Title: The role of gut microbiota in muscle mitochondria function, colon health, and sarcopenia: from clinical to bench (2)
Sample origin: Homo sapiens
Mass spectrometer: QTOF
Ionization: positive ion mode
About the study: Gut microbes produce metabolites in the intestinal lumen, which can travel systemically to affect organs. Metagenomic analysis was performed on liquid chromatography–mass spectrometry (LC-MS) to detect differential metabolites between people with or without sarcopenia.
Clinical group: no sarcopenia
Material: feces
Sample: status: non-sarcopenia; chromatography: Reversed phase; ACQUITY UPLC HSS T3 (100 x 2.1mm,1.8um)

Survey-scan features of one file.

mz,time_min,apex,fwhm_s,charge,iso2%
115.952,2.02,3.7e2,13,-,-
171.981,2.02,3.6e2,13,-,-
239.140,2.02,2.8e2,3,-,-
497.163,2.02,2.6e2,2,-,-
160.096,2.03,1.0e3,3,-,-
89.060,2.03,4.6e2,3,-,-
170.996,2.04,6.7e2,3,-,-
261.144,2.04,5.5e2,3,-,-
309.180,2.04,4.9e2,3,-,-
243.134,2.04,3.7e2,3,-,-
101.008,2.04,2.9e2,12,-,-
202.107,2.05,4.3e2,3,-,-
81.017,2.05,3.9e2,14,-,-
189.992,2.05,2.6e2,4,-,-
440.155,2.07,7.1e2,11,-,-
289.939,2.07,4.5e2,71,-,-
97.029,2.07,2.7e2,4,-,-
81.034,2.08,8.1e2,12,-,-
123.079,2.08,2.9e2,5,-,-
289.089,2.09,9.4e2,3,-,-
102.969,2.09,8.6e2,106,-,-
284.134,2.09,5.9e2,2,-,-
253.117,2.09,3.8e2,2,-,-
200.023,2.09,2.7e2,2,-,-
370.233,2.09,8.0e2,3,-,-
229.154,2.09,7.5e2,18,-,-
255.133,2.09,5.6e2,3,-,-
187.088,2.09,3.6e2,8,-,-
87.044,2.09,3.6e2,14,-,-
179.070,2.09,2.9e2,3,-,-
215.990,2.09,2.3e2,6,-,-
196.097,2.10,4.1e2,6,-,-
113.060,2.10,3.3e2,24,-,-
251.974,2.10,3.2e2,11,-,-
331.949,2.11,4.2e2,20,-,-
409.145,2.11,4.2e2,2,-,-
84.081,2.11,3.6e2,9,-,-
111.044,2.11,2.8e2,5,-,-
128.951,2.13,3.5e2,17,-,-
141.005,2.13,3.3e2,16,-,-
271.081,2.14,1.0e3,3,-,-
293.063,2.14,6.3e2,3,-,-
237.160,2.14,5.6e2,3,-,-
175.028,2.15,8.2e2,59,-,-
115.954,2.15,3.4e2,11,-,-
204.102,2.15,2.8e2,2,-,-
185.103,2.16,4.5e2,2,-,-
153.979,2.16,4.2e2,48,-,-
178.123,2.16,4.0e2,5,-,-
209.079,2.16,3.6e2,14,-,-
239.089,2.16,2.9e2,5,-,-
251.140,2.17,1.0e3,4,-,-
213.099,2.17,8.4e2,4,-,-
175.095,2.17,4.9e2,6,-,-
164.093,2.17,4.7e2,4,-,-
156.139,2.19,6.5e2,2,-,-
111.984,2.19,4.8e2,69,-,-
136.923,2.19,4.7e2,63,-,-
191.022,2.19,4.6e2,64,-,-
72.081,2.19,1.1e3,7,-,-
238.071,2.19,5.7e2,4,-,-
97.065,2.19,3.9e2,5,-,-
123.044,2.19,3.8e2,4,-,-
183.102,2.19,3.2e2,10,-,-
262.981,2.19,2.8e2,7,-,-
284.197,2.20,1.0e3,4,-,-
118.086,2.20,3.8e2,16,-,-
211.095,2.20,3.7e2,9,-,-
182.081,2.20,3.1e2,3,-,-
113.964,2.21,7.4e2,39,-,-
272.937,2.21,4.5e2,60,-,-
306.170,2.21,4.1e2,2,-,-
111.044,2.21,3.9e2,3,-,-
142.954,2.21,3.8e2,15,-,-
255.133,2.22,1.0e3,6,-,-
148.112,2.22,4.9e2,2,-,-
127.039,2.22,3.2e2,7,-,-
194.038,2.23,9.8e2,5,-,-
175.123,2.23,4.6e2,2,-,-
277.117,2.23,3.8e2,3,-,-
409.145,2.23,6.6e2,4,-,-
270.192,2.23,5.2e2,3,-,-
181.086,2.23,4.3e2,15,-,-
313.132,2.23,3.0e2,2,-,-
171.040,2.24,8.4e2,3,-,-
184.133,2.24,8.0e2,5,-,-
197.080,2.24,4.6e2,15,-,-
295.165,2.24,3.9e2,3,-,-
259.107,2.25,3.0e2,9,-,-
304.176,2.26,9.7e2,3,-,-
143.118,2.26,6.1e2,2,-,-
157.085,2.26,5.6e2,5,-,-
211.105,2.26,5.5e2,3,-,-
209.126,2.26,4.6e2,6,-,-
100.944,2.26,4.0e2,8,-,-
259.109,2.26,2.8e2,3,-,-
145.134,2.27,3.8e2,2,-,-
261.181,2.27,3.6e2,3,-,-
285.136,2.27,3.4e2,3,-,-
283.128,2.28,7.1e2,4,-,-
190.050,2.28,4.0e2,2,-,-
323.121,2.28,5.8e2,4,-,-
301.139,2.28,4.4e2,4,-,-
195.064,2.28,3.2e2,4,-,-
193.084,2.28,3.0e2,11,-,-
85.029,2.28,2.9e2,11,-,-
201.103,2.29,5.6e2,15,-,-
238.108,2.29,4.4e2,3,-,-
243.170,2.29,4.1e2,3,-,-
259.176,2.29,4.1e2,3,-,-
77.039,2.30,6.1e2,5,-,-
253.127,2.30,6.0e2,2,-,-
393.173,2.30,4.5e2,3,-,-
266.115,2.30,2.8e2,5,-,-
216.102,2.31,1.0e3,4,-,-
79.055,2.31,5.4e2,5,-,-
313.211,2.31,5.4e2,4,-,-
103.055,2.31,3.5e2,3,-,-
274.201,2.32,6.7e2,2,-,-
289.089,2.32,4.3e2,5,-,-
117.073,2.33,7.6e2,4,-,-
220.096,2.34,9.4e2,3,-,-
166.050,2.35,7.1e2,3,-,-
163.117,2.35,4.2e2,2,-,-
418.243,2.36,9.1e2,13,-,-
209.122,2.36,6.9e2,3,-,-
300.155,2.36,6.4e2,4,-,-
158.025,2.36,3.6e2,2,-,-
702.284,2.36,3.0e2,7,-,-
348.123,2.37,5.4e2,3,-,-
71.953,2.37,5.0e2,70,-,-
151.093,2.37,3.3e2,2,-,-
409.244,2.38,4.8e2,5,-,-
94.041,2.38,4.6e2,192,-,-
425.190,2.38,4.3e2,4,-,-
131.930,2.38,6.4e2,72,-,-
217.038,2.38,3.1e2,3,-,-
231.170,2.39,1.1e3,3,-,-
146.118,2.39,8.5e2,4,-,-
301.140,2.40,6.2e2,2,-,-
198.044,2.40,3.6e2,7,-,-
56.966,2.40,3.5e2,6,-,-
258.112,2.41,3.2e2,3,-,-
141.091,2.42,3.4e2,3,-,-
77.039,2.42,3.1e2,2,-,-
119.073,2.43,7.1e2,2,-,-
118.066,2.43,6.3e2,2,-,-
91.055,2.43,4.4e2,3,-,-
298.014,2.43,4.1e2,2,-,-
196.060,2.43,2.9e2,2,-,-
172.988,2.43,6.1e2,8,-,-
141.006,2.43,3.0e2,12,-,-
74.932,2.43,2.6e2,4,-,-
157.049,2.44,6.0e2,2,-,-
111.044,2.44,3.9e2,5,-,-
293.063,2.45,8.4e2,3,-,-
209.129,2.45,6.4e2,5,-,-
213.043,2.45,5.8e2,2,-,-
345.129,2.47,4.6e2,2,-,-
254.186,2.47,3.0e2,2,-,-
249.123,2.48,4.4e2,3,-,-
112.021,2.48,4.3e2,2,-,-
232.097,2.48,3.2e2,3,-,-
187.180,2.49,4.1e2,3,-,-
218.118,2.49,3.4e2,3,-,-
293.150,2.49,2.9e2,4,-,-
466.159,2.50,8.7e2,3,-,-
200.022,2.50,2.9e2,5,-,-
281.185,2.51,5.8e2,3,-,-
96.962,2.51,2.8e2,5,-,-
279.170,2.52,4.2e2,4,-,-
539.229,2.52,3.4e2,5,-,-
107.967,2.52,2.6e2,3,-,-
139.075,2.53,4.4e2,44,-,-
155.070,2.53,4.1e2,45,-,-
81.938,2.53,2.8e2,3,-,-
178.132,2.53,2.7e2,2,-,-
292.155,2.53,9.2e2,4,-,-
281.106,2.53,8.4e2,6,-,-
127.075,2.53,5.9e2,14,-,-
463.164,2.53,5.8e2,3,-,-
100.944,2.53,3.0e2,5,-,-
293.153,2.53,2.8e2,2,-,-
118.086,2.54,4.9e2,3,-,-
120.081,2.54,3.2e2,3,-,-
239.127,2.54,3.0e2,7,-,-
262.986,2.55,7.5e2,4,-,-
251.089,2.55,6.0e2,25,-,-
295.165,2.55,5.7e2,5,-,-
255.121,2.55,5.3e2,49,-,-
215.090,2.55,4.9e2,4,-,-
239.089,2.55,3.5e2,34,-,-
300.146,2.55,3.0e2,2,-,-
258.112,2.55,2.8e2,2,-,-
172.989,2.56,5.2e2,3,-,-
95.049,2.57,8.2e2,29,-,-
313.154,2.57,5.9e2,3,-,-
199.095,2.57,4.9e2,50,-,-
214.122,2.57,4.8e2,4,-,-
259.939,2.57,3.2e2,8,-,-
